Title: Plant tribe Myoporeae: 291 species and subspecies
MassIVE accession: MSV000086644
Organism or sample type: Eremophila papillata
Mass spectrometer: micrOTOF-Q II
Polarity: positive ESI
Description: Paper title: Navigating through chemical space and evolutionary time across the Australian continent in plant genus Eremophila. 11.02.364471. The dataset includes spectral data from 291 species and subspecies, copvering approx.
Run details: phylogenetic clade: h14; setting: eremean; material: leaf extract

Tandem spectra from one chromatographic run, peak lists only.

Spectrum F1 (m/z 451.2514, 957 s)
ProductMz    Intensity
85.0648      36
109.1013     14
203.0713     36
221.0808     100
287.2025     14
313.1800     62
331.1898     94
332.1936     18
375.2147     33
415.2544     27

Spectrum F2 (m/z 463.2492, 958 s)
ProductMz    Intensity
69.0694      18
97.0659      20
115.0749     42
147.0442     12
203.0709     33
221.0818     100
313.1788     56
314.1844     16
331.1906     92
332.1938     20

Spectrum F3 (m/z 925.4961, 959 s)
ProductMz    Intensity
115.0770     10
221.0828     51
222.0818     11
331.1904     100
332.1948     15
349.2026     23
445.2555     38
446.2607     9
463.2685     72
464.2698     21

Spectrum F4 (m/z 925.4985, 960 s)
ProductMz    Intensity
115.0752     10
221.0805     54
313.1812     8
331.1904     100
332.1913     20
349.2030     31
445.2568     33
446.2619     8
463.2680     75
464.2734     22

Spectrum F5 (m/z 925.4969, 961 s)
ProductMz    Intensity
115.0779     9
221.0797     56
331.1892     100
332.1928     20
349.1970     32
350.2034     8
445.2556     34
446.2645     7
463.2683     82
464.2748     21

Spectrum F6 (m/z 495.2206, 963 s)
ProductMz    Intensity
163.0424     8
177.0543     100
178.0583     13
184.0659     8
193.0858     10
195.0625     12
217.0787     10
231.0995     7
301.1798     15
302.1870     7

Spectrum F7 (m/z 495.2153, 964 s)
ProductMz    Intensity
131.0466     7
145.0278     7
177.0555     100
178.0591     10
193.0844     9
195.0620     8
217.0846     9
231.1057     7
301.1785     22
302.1779     5

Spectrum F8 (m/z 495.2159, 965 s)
ProductMz    Intensity
131.0516     8
145.0255     6
177.0545     100
178.0574     12
193.0803     8
195.0694     5
217.0892     9
231.1008     5
301.1806     23
302.1825     8

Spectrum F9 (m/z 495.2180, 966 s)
ProductMz    Intensity
131.0482     26
145.0258     4
177.0551     100
178.0579     12
184.0738     7
195.0658     8
205.0860     4
217.0815     5
301.1787     21
302.1812     6

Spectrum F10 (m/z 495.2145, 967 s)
ProductMz    Intensity
109.1033     8
131.0490     45
145.0296     7
177.0548     100
178.0610     10
193.0865     7
217.0839     9
231.0994     7
301.1784     26
331.1891     7

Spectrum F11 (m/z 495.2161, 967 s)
ProductMz    Intensity
104.1102     7
131.0493     55
177.0543     100
178.0584     10
184.0744     9
193.0825     7
217.0876     7
221.0769     6
301.1821     20
331.1916     8

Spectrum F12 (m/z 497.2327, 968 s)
ProductMz    Intensity
104.1072     11
131.0494     100
132.0518     8
177.0546     52
178.0585     8
184.0746     16
221.0791     7
301.1779     6
313.1785     8
331.1872     12

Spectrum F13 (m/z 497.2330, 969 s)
ProductMz    Intensity
104.1077     12
131.0497     100
132.0503     9
177.0554     47
178.0624     9
184.0728     19
221.0826     13
301.1805     7
313.1816     7
331.1896     11

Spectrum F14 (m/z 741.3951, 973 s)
ProductMz    Intensity
113.0933     13
285.1977     12
297.1865     25
315.1938     100
316.1973     22
331.1863     28
349.2098     8
391.2134     19
392.2142     12
409.2215     7

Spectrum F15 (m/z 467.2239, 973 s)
ProductMz    Intensity
147.0441     100
148.0486     17
165.0551     16
193.0838     7
207.0687     4
218.0946     3
301.1984     7
302.1854     3
303.1986     18
319.2120     4

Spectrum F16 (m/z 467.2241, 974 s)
ProductMz    Intensity
119.0512     3
147.0436     100
148.0466     9
165.0532     13
193.0801     6
231.0986     3
301.1810     7
302.1854     3
303.1899     14
304.1861     3

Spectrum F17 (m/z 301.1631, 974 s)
ProductMz    Intensity
67.0543      16
69.0671      9
81.0691      22
109.1010     100
110.1060     7
143.0868     5
175.0744     12
189.0956     6
193.0855     11
217.1190     6

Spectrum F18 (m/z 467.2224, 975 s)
ProductMz    Intensity
109.1041     4
119.0496     4
147.0443     100
148.0464     8
165.0552     12
217.0838     3
301.1842     3
302.1850     6
303.2017     12
304.2030     5

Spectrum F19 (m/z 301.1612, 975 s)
ProductMz    Intensity
67.0543      21
81.0695      5
107.0806     6
109.1010     100
110.1053     7
173.0540     7
175.0717     7
193.0871     15
214.1466     5
217.0860     10

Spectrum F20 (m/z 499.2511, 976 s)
ProductMz    Intensity
105.0699     56
203.0702     21
207.0635     18
221.0785     100
275.1364     19
313.1783     67
331.1923     90
332.1873     23
463.2427     20
481.2513     22

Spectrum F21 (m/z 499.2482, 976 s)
ProductMz    Intensity
105.0698     48
133.0632     16
203.0652     25
221.0825     73
275.1341     17
313.1774     60
331.1905     100
332.1971     18
463.2514     24
481.2583     16

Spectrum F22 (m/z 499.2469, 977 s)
ProductMz    Intensity
105.0692     55
133.0662     16
203.0698     16
207.0654     10
221.0811     70
313.1796     47
331.1903     100
332.1925     11
463.2530     13
481.2538     12

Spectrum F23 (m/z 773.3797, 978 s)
ProductMz    Intensity
329.1751     44
330.1832     11
331.1938     46
347.1851     100
348.1922     24
349.2024     21
373.1965     13
391.2123     41
392.2147     13
409.2171     20

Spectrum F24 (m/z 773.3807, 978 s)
ProductMz    Intensity
221.0812     14
329.1744     46
330.1781     14
331.1892     31
347.1866     100
348.1881     29
349.1945     17
373.2034     12
391.2095     36
409.2229     22

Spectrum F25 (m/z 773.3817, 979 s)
ProductMz    Intensity
207.0648     11
221.0816     15
329.1728     49
331.1904     30
347.1850     100
348.1902     24
349.1995     21
373.1995     10
391.2111     35
409.2189     15

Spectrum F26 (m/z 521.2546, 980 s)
ProductMz    Intensity
203.0703     17
221.0789     82
313.1773     84
314.1798     22
331.1895     100
332.2004     22
373.1955     47
443.2410     46
444.2458     16
485.2552     17

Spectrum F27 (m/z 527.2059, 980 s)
ProductMz    Intensity
135.0400     3
163.0385     100
164.0416     11
181.0459     4
329.1768     14
347.1870     8
381.0919     3
509.2162     66
510.2254     24
511.2270     5

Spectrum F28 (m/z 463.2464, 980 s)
ProductMz    Intensity
147.0450     24
205.0858     64
227.1443     21
241.1521     15
297.1835     100
298.1886     27
315.1935     37
357.2069     45
358.2112     15
375.2153     29

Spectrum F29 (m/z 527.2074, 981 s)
ProductMz    Intensity
163.0392     100
164.0448     11
181.0469     7
329.1802     12
330.1795     5
347.1846     6
381.1025     8
509.2112     88
510.2209     26
511.2138     6

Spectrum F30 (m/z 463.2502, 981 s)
ProductMz    Intensity
147.0452     16
205.0878     56
227.1430     29
241.1210     22
241.1508     16
297.1831     100
298.1871     24
315.1978     29
357.2081     38
375.2192     23

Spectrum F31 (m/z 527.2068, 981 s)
ProductMz    Intensity
163.0396     100
164.0413     8
303.2019     3
329.1721     13
330.1715     3
347.1841     5
381.1049     4
509.2155     88
510.2186     31
511.2221     5

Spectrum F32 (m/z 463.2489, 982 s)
ProductMz    Intensity
147.0446     17
205.0860     47
227.1425     12
229.1226     10
241.1532     13
297.1854     100
298.1911     21
315.1952     25
357.2039     44
375.2149     22

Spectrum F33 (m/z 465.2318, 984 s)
ProductMz    Intensity
147.0505     26
203.0663     28
205.0836     24
221.0802     100
297.1851     39
313.1830     68
315.1989     28
331.1909     52
373.2015     36
387.2208     80

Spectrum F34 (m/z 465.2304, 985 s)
ProductMz    Intensity
203.0714     30
207.0648     25
221.0818     84
297.1823     20
313.1793     100
314.1851     28
331.1910     51
373.2013     45
387.2198     52
391.2130     21

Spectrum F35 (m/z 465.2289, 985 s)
ProductMz    Intensity
203.0700     30
221.0806     100
257.1194     20
313.1798     98
314.1807     26
331.1924     48
332.1988     16
373.2022     51
387.2159     74
391.2126     20

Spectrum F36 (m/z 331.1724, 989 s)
ProductMz    Intensity
69.0696      16
109.1003     37
189.0496     28
203.0692     100
204.0757     8
205.1272     8
207.0618     15
221.0788     35
229.0909     10
313.1789     64

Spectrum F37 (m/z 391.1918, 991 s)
ProductMz    Intensity
203.0688     66
204.0665     28
207.0660     19
221.0794     65
229.0870     18
257.1181     56
313.1780     100
314.1903     20
331.1886     33
376.2561     21

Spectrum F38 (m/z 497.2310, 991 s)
ProductMz    Intensity
131.0492     22
145.0274     6
177.0542     100
178.0591     13
184.0729     5
195.0645     7
301.1783     8
302.1937     4
303.1922     7
331.1916     5

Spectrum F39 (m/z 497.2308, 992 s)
ProductMz    Intensity
131.0490     80
132.0525     8
177.0553     100
178.0571     14
195.0662     6
221.0819     8
301.1771     6
303.1967     6
313.1800     9
331.1899     12

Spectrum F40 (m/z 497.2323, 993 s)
ProductMz    Intensity
103.0553     5
131.0489     100
132.0527     10
177.0542     23
178.0608     3
184.0709     3
203.0688     4
221.0795     8
313.1799     6
331.1888     12

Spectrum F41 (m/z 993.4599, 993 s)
ProductMz    Intensity
131.0536     10
177.0527     5
331.1905     12
349.2077     7
461.2322     8
479.2408     70
480.2464     23
497.2540     100
498.2661     24
499.2570     12

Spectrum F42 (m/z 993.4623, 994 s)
ProductMz    Intensity
131.0515     5
331.1910     7
349.2004     6
461.2250     9
479.2427     66
480.2405     19
481.2488     4
497.2527     100
498.2615     31
499.2588     4

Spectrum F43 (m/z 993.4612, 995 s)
ProductMz    Intensity
131.0481     12
331.1931     9
349.1996     7
461.2368     8
479.2400     62
480.2432     18
481.2523     4
497.2540     100
498.2592     28
499.2615     5

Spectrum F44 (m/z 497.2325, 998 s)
ProductMz    Intensity
103.0546     5
131.0494     100
132.0526     9
203.0703     3
221.0803     11
313.1779     7
331.1896     12
332.1928     2
461.2312     2

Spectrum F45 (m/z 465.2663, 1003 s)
ProductMz    Intensity
71.0853      25
99.0807      57
203.0681     29
221.0800     88
257.1203     14
313.1797     77
331.1893     100
332.1913     20
349.1980     17
429.2752     15

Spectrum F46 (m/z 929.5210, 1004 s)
ProductMz    Intensity
207.0749     5
221.0816     6
331.1850     5
429.2654     19
447.2758     100
448.2810     22
449.2655     8
449.3271     6
465.2839     94
466.2820     24

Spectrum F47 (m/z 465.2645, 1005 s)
ProductMz    Intensity
71.0849      35
99.0810      50
203.0689     22
221.0810     97
222.0851     16
313.1789     56
314.1832     16
331.1895     100
332.1960     23
429.2625     21

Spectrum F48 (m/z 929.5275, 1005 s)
ProductMz    Intensity
331.1866     7
349.2838     5
429.2701     18
430.2757     5
447.2736     94
448.2740     28
449.2851     5
465.2844     100
466.2931     32
467.2839     5

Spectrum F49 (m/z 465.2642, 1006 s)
ProductMz    Intensity
71.0855      20
99.0807      49
203.0704     23
207.0658     15
221.0807     86
313.1785     59
314.1817     12
331.1906     100
332.1936     22
429.2672     17

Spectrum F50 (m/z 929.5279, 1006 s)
ProductMz    Intensity
221.0759     4
331.1898     7
349.2009     3
429.2616     13
430.2694     5
447.2737     100
448.2746     24
449.2847     6
465.2849     88
466.2844     26

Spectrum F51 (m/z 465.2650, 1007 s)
ProductMz    Intensity
71.0861      23
99.0813      51
203.0721     21
207.0663     13
221.0798     100
222.0837     15
313.1799     63
331.1913     99
332.1917     17
429.2640     23

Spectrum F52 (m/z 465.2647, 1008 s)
ProductMz    Intensity
81.0695      15
99.0806      48
203.0700     24
207.0649     15
221.0817     96
313.1798     58
314.1833     16
331.1905     100
332.1907     18
429.2648     18

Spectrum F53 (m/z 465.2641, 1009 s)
ProductMz    Intensity
71.0853      13
81.0699      19
99.0807      36
203.0713     31
207.0649     19
221.0817     100
313.1796     72
331.1908     96
332.1931     23
429.2661     22

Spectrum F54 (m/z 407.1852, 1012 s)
ProductMz    Intensity
97.0971      7
203.0719     9
219.0669     24
221.0780     8
313.1784     9
329.1755     16
331.1898     6
389.1975     100
390.1982     27

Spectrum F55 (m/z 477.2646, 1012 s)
ProductMz    Intensity
83.0855      13
111.0797     16
129.0913     37
203.0693     38
221.0798     100
222.0874     14
313.1776     56
314.1829     13
331.1900     65
332.1885     13

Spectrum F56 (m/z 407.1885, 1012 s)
ProductMz    Intensity
133.0902     4
203.0726     4
219.0631     9
221.0829     10
245.1171     5
313.1797     6
329.1770     10
331.2038     6
389.1959     100
390.2004     24

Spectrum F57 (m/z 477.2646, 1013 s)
ProductMz    Intensity
83.0844      12
111.0808     14
129.0906     49
203.0711     25
221.0811     100
222.0860     13
313.1795     60
314.1882     12
331.1888     75
332.1936     13

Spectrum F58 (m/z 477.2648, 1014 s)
ProductMz    Intensity
83.0846      13
111.0809     14
129.0904     47
203.0711     30
221.0813     100
222.0829     13
313.1782     63
314.1852     13
331.1889     70
332.1948     15

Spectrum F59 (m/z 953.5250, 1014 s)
ProductMz    Intensity
129.0924     17
221.0801     41
222.0862     7
313.1784     9
331.1885     88
332.1917     17
349.1968     32
459.2699     11
477.2863     100
478.2913     19

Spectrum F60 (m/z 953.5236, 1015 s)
ProductMz    Intensity
129.0909     16
221.0823     55
222.0866     8
313.1793     9
331.1912     100
332.1893     17
349.2022     33
459.2734     16
477.2834     88
478.2890     18

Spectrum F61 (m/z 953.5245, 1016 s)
ProductMz    Intensity
129.0912     18
221.0805     48
331.1905     100
332.1917     14
349.2024     24
350.2126     6
459.2734     15
460.2803     7
477.2814     64
478.2864     19

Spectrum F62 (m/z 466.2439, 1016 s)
ProductMz    Intensity
99.0802      20
109.1005     15
193.0869     18
203.0706     14
221.0817     49
301.1810     23
313.1794     27
331.1902     29
389.2330     100
390.2343     27

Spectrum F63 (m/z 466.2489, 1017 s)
ProductMz    Intensity
99.0817      13
193.0837     16
203.0705     16
221.0802     56
301.1824     22
313.1790     28
331.1917     47
389.2318     100
390.2345     28
429.2619     13

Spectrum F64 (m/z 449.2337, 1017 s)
ProductMz    Intensity
109.1008     23
193.0830     40
203.0701     12
217.0859     13
221.0797     15
231.1027     15
301.1800     26
313.1776     13
389.2322     100
390.2264     33

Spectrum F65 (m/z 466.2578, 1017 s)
ProductMz    Intensity
99.0808      25
193.0847     21
203.0706     31
221.0804     86
301.1776     22
313.1812     56
331.1886     76
389.2309     100
390.2368     25
429.2648     20

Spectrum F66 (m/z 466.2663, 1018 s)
ProductMz    Intensity
99.0808      35
203.0703     32
207.0672     17
221.0806     89
313.1809     63
314.1812     17
331.1896     100
332.1956     24
389.2321     51
429.2617     21

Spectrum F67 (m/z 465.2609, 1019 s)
ProductMz    Intensity
99.0812      29
203.0703     26
221.0802     100
222.0844     14
301.1812     13
313.1797     68
331.1902     98
332.1932     23
389.2322     33
429.2641     18

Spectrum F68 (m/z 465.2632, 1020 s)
ProductMz    Intensity
71.0844      15
99.0800      27
203.0703     29
221.0809     92
313.1800     63
314.1833     15
331.1896     100
332.1948     21
389.2347     25
429.2657     21

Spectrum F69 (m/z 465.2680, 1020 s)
ProductMz    Intensity
99.0803      28
203.0689     29
207.0669     16
221.0815     100
222.0847     15
313.1800     66
331.1902     99
332.1944     20
389.2335     22
429.2654     21

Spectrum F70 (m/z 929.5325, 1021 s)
ProductMz    Intensity
331.2330     4
349.1948     4
429.2643     14
430.2656     3
447.2709     100
448.2700     23
449.2939     6
465.2826     63
466.2884     24
661.4589     3

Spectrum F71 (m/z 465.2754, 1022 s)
ProductMz    Intensity
99.0804      22
203.0684     24
221.0802     100
222.0838     15
313.1793     73
314.1849     15
331.1919     86
332.1934     25
389.2323     14
429.2586     17

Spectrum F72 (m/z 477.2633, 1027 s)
ProductMz    Intensity
85.0642      33
205.0862     56
241.1498     18
255.1694     20
297.1841     100
298.1896     17
315.1973     44
357.2083     44
358.2025     18
375.2197     20

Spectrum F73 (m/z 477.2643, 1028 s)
ProductMz    Intensity
85.0639      39
205.0854     68
241.1221     17
241.1550     19
297.1839     100
298.1855     23
315.1918     41
357.2066     65
358.2073     24
375.2143     50

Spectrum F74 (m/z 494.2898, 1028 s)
ProductMz    Intensity
85.0640      32
205.0845     36
297.1867     91
298.1847     22
315.1942     34
316.2091     15
357.2052     100
358.2103     27
375.2150     63
459.2678     14

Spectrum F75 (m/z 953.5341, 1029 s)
ProductMz    Intensity
163.0367     11
375.2175     8
459.2756     100
460.2748     33
461.2877     10
477.2901     74
478.2909     28
479.3009     6
529.2551     8
530.2317     6

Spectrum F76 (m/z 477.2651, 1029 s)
ProductMz    Intensity
85.0646      28
205.0858     52
227.1400     14
241.1201     13
241.1587     14
297.1842     100
298.1899     18
315.1945     31
357.2063     55
375.2210     26

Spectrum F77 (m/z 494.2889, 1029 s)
ProductMz    Intensity
85.0659      19
205.0865     50
255.1715     13
297.1841     91
298.1883     12
315.1954     38
357.2036     100
358.2037     15
375.2158     56
376.2186     11

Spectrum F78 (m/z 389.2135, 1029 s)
ProductMz    Intensity
67.0560      18
109.1033     66
173.0616     19
175.0700     16
191.0706     20
193.0851     100
194.0962     16
217.0934     26
231.1019     24
301.1790     34

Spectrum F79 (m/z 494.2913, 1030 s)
ProductMz    Intensity
85.0626      30
205.0851     40
241.1561     19
297.1824     75
298.1919     16
315.2015     23
357.2049     100
358.1997     22
375.2123     58
459.2623     19

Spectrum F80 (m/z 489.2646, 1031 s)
ProductMz    Intensity
115.0762     20
205.0864     45
215.0993     13
229.1226     12
255.1681     12
297.1835     100
298.1857     17
315.1980     20
357.2096     39
375.2132     29

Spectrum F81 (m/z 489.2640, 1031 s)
ProductMz    Intensity
69.0674      14
115.0738     22
205.0865     33
227.1407     13
241.1186     16
297.1832     100
298.1857     19
315.1941     23
357.2043     32
375.2191     26

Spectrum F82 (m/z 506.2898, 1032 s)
ProductMz    Intensity
69.0683      17
115.0737     17
205.0884     40
229.1201     18
297.1873     100
298.1830     26
315.1966     22
357.1998     59
358.2071     20
375.2173     31

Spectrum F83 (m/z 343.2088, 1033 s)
ProductMz    Intensity
95.0842      28
171.0806     25
173.0955     40
175.1113     100
185.0960     57
199.1125     19
201.1276     27
213.1313     31
227.1444     77
283.2019     32

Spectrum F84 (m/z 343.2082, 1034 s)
ProductMz    Intensity
69.0710      15
95.0866      20
171.0798     25
173.0944     33
175.1119     95
185.0960     51
201.1288     16
213.1268     35
227.1428     100
283.2051     32

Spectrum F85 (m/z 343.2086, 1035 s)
ProductMz    Intensity
69.0689      22
95.0859      24
171.0798     24
173.0961     25
175.1118     97
185.0966     61
201.1268     17
213.1280     36
227.1432     100
283.2065     31

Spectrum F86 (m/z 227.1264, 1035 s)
ProductMz    Intensity
142.0779     10
157.0934     9
170.0721     14
171.0812     32
172.0884     20
183.0762     9
185.0975     100
186.0991     20
198.1058     7
199.1163     10

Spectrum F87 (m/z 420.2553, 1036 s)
ProductMz    Intensity
95.0861      13
173.0983     14
175.1134     48
185.0974     19
201.1273     12
213.1275     24
227.1429     100
228.1456     10
283.2038     43
284.2081     8

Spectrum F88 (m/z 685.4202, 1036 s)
ProductMz    Intensity
227.1393     23
281.1897     13
283.2114     13
297.2188     21
455.2954     34
456.2967     18
565.4034     100
566.4046     78
625.4193     61
626.4339     46

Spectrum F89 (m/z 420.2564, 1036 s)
ProductMz    Intensity
95.0869      13
173.0956     18
175.1121     54
185.0949     23
201.1260     13
213.1270     28
227.1431     100
228.1462     21
283.2048     54
284.2071     11

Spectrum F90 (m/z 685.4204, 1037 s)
ProductMz    Intensity
227.1507     11
281.1891     12
297.2212     9
455.2938     37
456.2931     17
565.4003     100
566.4002     48
567.4034     10
625.4245     66
626.4308     34

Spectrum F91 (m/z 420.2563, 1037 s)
ProductMz    Intensity
95.0861      17
173.0964     13
175.1111     55
185.0954     23
201.1264     11
213.1281     27
227.1422     100
228.1440     20
283.2070     46
284.2070     9

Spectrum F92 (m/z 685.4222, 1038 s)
ProductMz    Intensity
227.1429     14
455.2877     28
456.3008     13
509.3583     8
565.3987     100
566.3989     39
625.4261     48
625.5701     9
626.4323     23
627.4294     10

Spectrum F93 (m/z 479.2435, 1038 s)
ProductMz    Intensity
203.0693     34
207.0626     23
221.0820     93
313.1775     100
314.1892     21
331.1917     62
332.1960     23
373.1999     44
391.2054     30
401.2353     52

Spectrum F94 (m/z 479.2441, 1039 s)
ProductMz    Intensity
203.0717     21
221.0815     71
257.1201     18
313.1783     100
314.1846     19
331.1914     54
373.1987     39
391.2115     16
401.2340     51
402.2408     18

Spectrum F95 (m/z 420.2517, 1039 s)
ProductMz    Intensity
95.0849      20
171.0815     13
173.0947     12
175.1115     63
185.0980     24
201.1243     13
213.1284     35
227.1434     100
228.1467     20
283.2046     55

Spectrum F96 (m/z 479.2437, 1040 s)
ProductMz    Intensity
203.0721     18
221.0812     77
257.1189     15
313.1799     100
314.1849     20
331.1915     51
373.2016     43
391.2100     15
401.2331     57
402.2369     15

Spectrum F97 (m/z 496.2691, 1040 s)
ProductMz    Intensity
221.0807     72
313.1795     100
314.1823     31
331.1892     87
373.1992     93
374.2048     27
391.2097     42
401.2339     88
402.2437     27
461.2496     47

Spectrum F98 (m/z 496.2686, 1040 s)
ProductMz    Intensity
221.0824     73
313.1783     100
314.1826     23
331.1891     76
332.1913     19
373.2014     77
391.2126     33
401.2340     82
402.2308     25
461.2557     32

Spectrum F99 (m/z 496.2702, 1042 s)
ProductMz    Intensity
221.0823     72
313.1824     95
331.1916     92
332.1976     20
373.2033     80
374.2020     22
391.2147     40
401.2307     100
402.2272     25
461.2527     40

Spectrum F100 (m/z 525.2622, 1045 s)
ProductMz    Intensity
105.0700     52
205.0872     44
227.1414     15
241.1284     16
269.1924     14
297.1814     100
298.1985     24
315.1998     36
357.2005     66
375.2186     36

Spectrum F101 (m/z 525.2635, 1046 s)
ProductMz    Intensity
105.0701     61
133.0673     19
189.0861     17
205.0851     53
297.1880     100
298.1918     28
315.1997     49
357.2047     57
375.2190     47
376.2203     17

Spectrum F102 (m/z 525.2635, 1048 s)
ProductMz    Intensity
105.0689     39
205.0864     44
227.1364     14
241.1514     16
297.1852     100
298.1900     23
315.1945     33
357.2059     55
358.2061     16
375.2146     35

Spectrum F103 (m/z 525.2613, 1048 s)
ProductMz    Intensity
105.0700     48
133.0656     18
205.0850     62
241.1506     21
297.1868     100
298.1882     32
315.1971     45
357.2068     72
358.2099     22
375.2241     38

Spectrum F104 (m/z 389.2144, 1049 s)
ProductMz    Intensity
67.0557      11
89.0589      12
109.1002     27
175.0708     11
192.0767     11
193.0875     59
217.0837     12
231.1094     10
301.1802     20
303.1964     100

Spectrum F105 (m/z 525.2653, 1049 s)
ProductMz    Intensity
105.0694     43
205.0842     47
227.1428     21
241.1561     18
255.1336     18
297.1865     100
298.1936     17
315.1964     32
357.2084     40
375.2201     35

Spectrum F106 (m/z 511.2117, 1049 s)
ProductMz    Intensity
131.0472     6
147.0447     100
147.1021     8
148.0441     10
329.1683     15
347.1747     6
365.1046     8
493.2190     61
494.2348     19
495.2141     8

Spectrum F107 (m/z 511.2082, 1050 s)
ProductMz    Intensity
131.0438     12
147.0433     100
148.0465     9
329.1721     10
347.1879     8
365.1229     8
493.2185     73
493.4060     5
494.2279     34
495.2255     9

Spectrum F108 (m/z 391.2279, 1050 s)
ProductMz    Intensity
89.0598      17
109.1022     23
193.0853     76
194.0924     14
205.0885     13
303.1967     100
304.1982     12
376.2515     22
376.3301     8
389.2248     10

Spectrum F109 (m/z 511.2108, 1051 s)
ProductMz    Intensity
119.0547     8
147.0437     100
148.0455     22
165.0571     9
329.1766     10
347.1837     6
492.3285     7
493.2203     87
494.2236     34
494.3113     7

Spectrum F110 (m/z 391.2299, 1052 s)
ProductMz    Intensity
89.0578      12
109.1007     20
175.0760     11
193.0867     47
194.0881     16
217.0910     11
303.1959     100
304.1971     10
313.1702     10
376.2590     15

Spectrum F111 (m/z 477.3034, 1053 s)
ProductMz    Intensity
109.1001     44
205.0857     100
221.0824     45
297.1857     41
313.1768     55
315.1958     93
316.1953     33
331.1878     36
333.2036     43
373.2040     29

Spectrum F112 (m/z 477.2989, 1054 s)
ProductMz    Intensity
109.1003     40
205.0857     83
221.0795     30
231.1007     24
297.1846     39
313.1838     25
315.1959     100
316.1985     29
333.2108     21
401.2382     18

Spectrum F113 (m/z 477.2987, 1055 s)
ProductMz    Intensity
109.1011     51
205.0864     97
221.0787     15
231.0990     24
271.2065     13
297.1845     24
313.1772     26
315.1946     100
316.1945     23
333.2045     24

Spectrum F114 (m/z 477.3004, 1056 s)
ProductMz    Intensity
109.1006     40
189.0890     12
205.0845     65
221.0801     14
297.1845     43
313.1777     21
315.1943     100
316.1992     12
333.2069     31
373.2052     12

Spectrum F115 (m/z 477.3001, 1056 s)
ProductMz    Intensity
109.0989     49
189.0887     17
205.0857     87
221.0824     25
297.1841     46
313.1802     22
315.1946     100
316.1951     30
331.1868     23
333.2009     28

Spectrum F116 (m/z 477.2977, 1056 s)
ProductMz    Intensity
109.1014     39
205.0848     64
221.0860     16
271.2070     13
297.1837     28
313.1812     28
315.1956     100
316.1970     21
331.1923     17
333.2086     28

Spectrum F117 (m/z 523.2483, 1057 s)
ProductMz    Intensity
103.0544     24
131.0497     100
132.0576     20
205.0792     6
230.1283     7
241.1695     8
259.1460     6
297.1814     8
315.1887     5
463.2066     5

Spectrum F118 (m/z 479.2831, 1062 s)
ProductMz    Intensity
95.0874      25
113.0948     31
203.0738     23
205.0847     18
221.0794     100
222.0845     23
313.1799     62
314.1810     21
315.1940     32
331.1918     90
